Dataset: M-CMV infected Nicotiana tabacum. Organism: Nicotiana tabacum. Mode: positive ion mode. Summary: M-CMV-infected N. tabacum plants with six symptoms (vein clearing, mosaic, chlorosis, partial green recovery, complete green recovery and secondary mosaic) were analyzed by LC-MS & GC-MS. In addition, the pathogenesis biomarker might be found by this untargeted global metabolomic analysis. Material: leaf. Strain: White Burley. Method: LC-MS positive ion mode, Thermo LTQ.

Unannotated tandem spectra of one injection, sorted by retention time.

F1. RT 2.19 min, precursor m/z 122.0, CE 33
Small, 0-15%: 102.9
Medium, 15-50%: 122.0
Large, 50-100%: 104.9

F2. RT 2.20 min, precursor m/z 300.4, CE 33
Small, 0-15%: 123.1,143.0,159.1,184.0,202.2,206.2,216.0,221.9,230.2,230.9,234.1,234.9,245.2,251.4,272.3,283.2
Large, 50-100%: 193.2,250.3

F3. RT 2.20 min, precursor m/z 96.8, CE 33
Small, 0-15%: 69.0
Large, 50-100%: 96.8

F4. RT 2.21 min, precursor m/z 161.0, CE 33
Large, 50-100%: 144.0

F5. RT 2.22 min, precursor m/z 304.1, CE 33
Small, 0-15%: 111.1,140.9,161.1,185.1,203.0,271.2,272.2,285.5
Medium, 15-50%: 199.1,286.4
Large, 50-100%: 287.0

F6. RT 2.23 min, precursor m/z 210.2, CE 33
Medium, 15-50%: 191.1,193.0
Large, 50-100%: 192.1

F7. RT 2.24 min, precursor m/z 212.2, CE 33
Small, 0-15%: 191.3,195.1
Medium, 15-50%: 192.2
Large, 50-100%: 193.2,194.1

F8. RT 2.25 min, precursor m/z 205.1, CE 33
Large, 50-100%: 187.9

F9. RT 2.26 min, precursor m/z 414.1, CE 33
Small, 0-15%: 146.1,149.1,150.1,189.0,190.1,191.1,193.1,206.2
Medium, 15-50%: 188.0,192.0,209.2
Large, 50-100%: 205.1,210.2

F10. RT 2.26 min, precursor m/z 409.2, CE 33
Small, 0-15%: 146.0
Medium, 15-50%: 188.0
Large, 50-100%: 205.1

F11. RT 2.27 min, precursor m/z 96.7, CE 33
Small, 0-15%: 69.1
Large, 50-100%: 96.9

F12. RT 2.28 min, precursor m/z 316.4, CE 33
Small, 0-15%: 103.0,114.9,124.1,128.1,132.8,184.1,185.0,255.2
Medium, 15-50%: 123.0
Large, 50-100%: 102.0

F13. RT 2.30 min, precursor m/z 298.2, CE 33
Small, 0-15%: 97.0,137.0,145.0,163.0,281.2
Large, 50-100%: 136.0

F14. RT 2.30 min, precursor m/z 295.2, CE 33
Small, 0-15%: 122.9,143.1,159.0,190.3,193.3,202.2,216.2,221.7,232.6,243.0,248.4,250.2,250.8,251.4
Medium, 15-50%: 261.8,276.5,277.3
Large, 50-100%: 223.7

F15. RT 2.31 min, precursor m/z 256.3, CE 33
Small, 0-15%: 237.0
Large, 50-100%: 239.0

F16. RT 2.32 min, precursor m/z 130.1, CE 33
Small, 0-15%: 74.0
Large, 50-100%: 130.1

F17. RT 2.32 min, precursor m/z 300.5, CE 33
Small, 0-15%: 102.0,123.0,130.1,159.0,176.0,194.3,206.1,217.1,242.3,266.2,281.4,282.4,283.3
Medium, 15-50%: 216.1,234.3
Large, 50-100%: 193.3

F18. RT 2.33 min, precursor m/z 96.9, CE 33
Small, 0-15%: 69.0
Large, 50-100%: 96.9

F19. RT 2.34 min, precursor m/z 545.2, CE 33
Small, 0-15%: 190.0,312.2,320.2,491.4,492.0,509.4,510.2,526.6,527.4
Medium, 15-50%: 330.1,348.1
Large, 50-100%: 366.2,528.0

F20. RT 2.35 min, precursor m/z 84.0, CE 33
Large, 50-100%: 83.9

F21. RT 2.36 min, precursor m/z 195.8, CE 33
Small, 0-15%: 177.1,178.1,179.1,181.3,181.9
Medium, 15-50%: 163.1
Large, 50-100%: 163.9

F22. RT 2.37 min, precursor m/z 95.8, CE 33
Large, 50-100%: 94.9,95.9

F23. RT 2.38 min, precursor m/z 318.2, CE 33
Small, 0-15%: 121.0,163.0,179.0,180.2,223.0,283.1
Medium, 15-50%: 187.1,229.0
Large, 50-100%: 205.0,247.1,265.1,300.9

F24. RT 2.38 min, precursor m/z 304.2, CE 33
Small, 0-15%: 111.1,187.0,285.6
Medium, 15-50%: 199.2,286.4
Large, 50-100%: 287.0

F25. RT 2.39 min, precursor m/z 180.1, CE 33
Small, 0-15%: 122.1,123.1,131.9,134.9,137.0,145.0,147.0,148.0,149.1,151.1,152.2,153.1,161.1,162.2,180.1
Medium, 15-50%: 133.0
Large, 50-100%: 134.0,163.1

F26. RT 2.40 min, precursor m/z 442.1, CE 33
Small, 0-15%: 159.1,163.1,184.2,202.2,217.2,234.3,250.4,284.4,291.4,298.4,315.0,335.9,347.8,375.8,385.6,411.3
Medium, 15-50%: 216.1
Large, 50-100%: 335.0

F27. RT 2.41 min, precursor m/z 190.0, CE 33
Small, 0-15%: 155.0
Large, 50-100%: 173.0

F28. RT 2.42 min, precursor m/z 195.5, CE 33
Small, 0-15%: 89.1,133.1,134.2,135.1,138.1,148.0,149.0,150.1,167.0,168.1,176.1,177.1,178.1,179.0,181.0,181.9
Medium, 15-50%: 163.0
Large, 50-100%: 163.9

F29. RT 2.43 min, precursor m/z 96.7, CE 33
Small, 0-15%: 68.8
Large, 50-100%: 96.9

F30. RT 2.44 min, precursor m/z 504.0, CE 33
Small, 0-15%: 193.1,206.9,337.7,353.9,373.3,439.4,457.4,458.4,466.4,484.4,485.2,494.0
Medium, 15-50%: 355.1,486.3
Large, 50-100%: 486.9
